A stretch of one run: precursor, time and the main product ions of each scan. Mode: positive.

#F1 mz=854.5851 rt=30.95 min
291.2411 [39]
837.5484 [33]
837.5778 [100]

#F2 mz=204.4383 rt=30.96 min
56.9458 [5]
56.9712 [9]
59.9370 [3]
72.9364 [13]
84.0478 [4]
86.0985 [28]
117.0575 [17]
121.0238 [8]
144.0720 [9]
147.0661 [5]
174.0953 [36]
188.1044 [100]
189.1145 [43]

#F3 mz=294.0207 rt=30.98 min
57.9403 [5]
59.0532 [14]
91.0556 [40]
108.0440 [19]
128.8733 [7]
143.8675 [22]
147.9626 [22]
161.0898 [15]
172.8622 [79]
193.9690 [100]
230.8860 [9]

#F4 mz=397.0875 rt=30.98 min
105.0303 [29]
105.0411 [5]
106.0393 [5]
114.9160 [10]
149.0236 [18]
150.0254 [47]
163.9512 [6]
193.9838 [47]
194.9747 [20]
205.9635 [69]
217.0591 [14]
221.9644 [93]
222.9637 [100]
278.0280 [40]
279.0196 [80]

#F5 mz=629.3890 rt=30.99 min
105.0707 [4]
133.0822 [19]
225.1229 [9]
226.1245 [6]
252.1449 [17]
269.1556 [9]
270.1684 [9]
301.1421 [15]
374.2209 [8]
403.2408 [26]
404.2278 [14]
508.2935 [28]
508.3147 [28]
611.0016 [14]
612.3443 [68]
612.3716 [38]
612.3879 [7]
629.3950 [100]

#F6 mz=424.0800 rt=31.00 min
55.9387 [12]
105.0303 [15]
131.9655 [11]
149.0199 [68]
149.9764 [10]
163.9502 [8]
177.9648 [10]
193.9661 [15]
204.9529 [9]
218.0539 [16]
221.9619 [100]
235.0160 [10]
262.0568 [8]
278.0257 [79]
322.0179 [26]
364.1325 [15]
379.0863 [12]
424.0834 [23]

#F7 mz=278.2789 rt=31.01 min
124.9680 [24]
136.9634 [4]
149.0245 [100]
180.9529 [16]
208.9581 [55]
219.1695 [7]
265.0384 [10]

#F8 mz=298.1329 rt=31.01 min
56.9672 [8]
57.0735 [7]
71.9508 [8]
73.0497 [5]
117.0022 [20]
144.9982 [7]
160.9884 [31]
168.0016 [40]
204.9788 [38]
208.0347 [18]
217.0560 [100]
249.9788 [20]
249.9949 [34]
261.0447 [57]
262.0509 [20]
266.0190 [70]
282.0446 [65]
282.0559 [10]

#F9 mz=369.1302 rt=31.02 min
149.0242 [33]
151.0141 [33]
169.0295 [6]
195.0099 [2]
210.9979 [3]
211.0126 [7]
229.0281 [2]
238.9164 [7]
238.9961 [100]
256.9359 [10]
301.1391 [8]
313.0659 [11]

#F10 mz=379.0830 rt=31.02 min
69.0010 [3]
111.0073 [16]
129.0135 [28]
132.9745 [13]
149.0145 [46]
160.9659 [40]
185.0728 [5]
185.0838 [25]
186.0859 [41]
204.9589 [53]
248.9506 [100]
260.1604 [24]
323.0086 [27]

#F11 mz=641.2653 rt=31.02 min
113.0319 [3]
160.9964 [3]
217.0512 [34]
261.0414 [68]
363.1108 [100]

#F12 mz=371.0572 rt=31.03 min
73.0478 [40]
111.0412 [3]
129.0562 [4]
133.0140 [7]
178.9637 [4]
205.0149 [3]
207.0337 [9]
222.9293 [9]
248.9909 [15]
250.9689 [63]
265.0239 [19]
266.1689 [4]
266.9981 [100]
268.9798 [9]
281.0539 [22]
285.0057 [3]
355.0510 [8]
355.0740 [42]

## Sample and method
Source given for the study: vinegar
Mass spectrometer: Agilent 5977B,  TripleTOF5600
Material: commercial vinegar
Title: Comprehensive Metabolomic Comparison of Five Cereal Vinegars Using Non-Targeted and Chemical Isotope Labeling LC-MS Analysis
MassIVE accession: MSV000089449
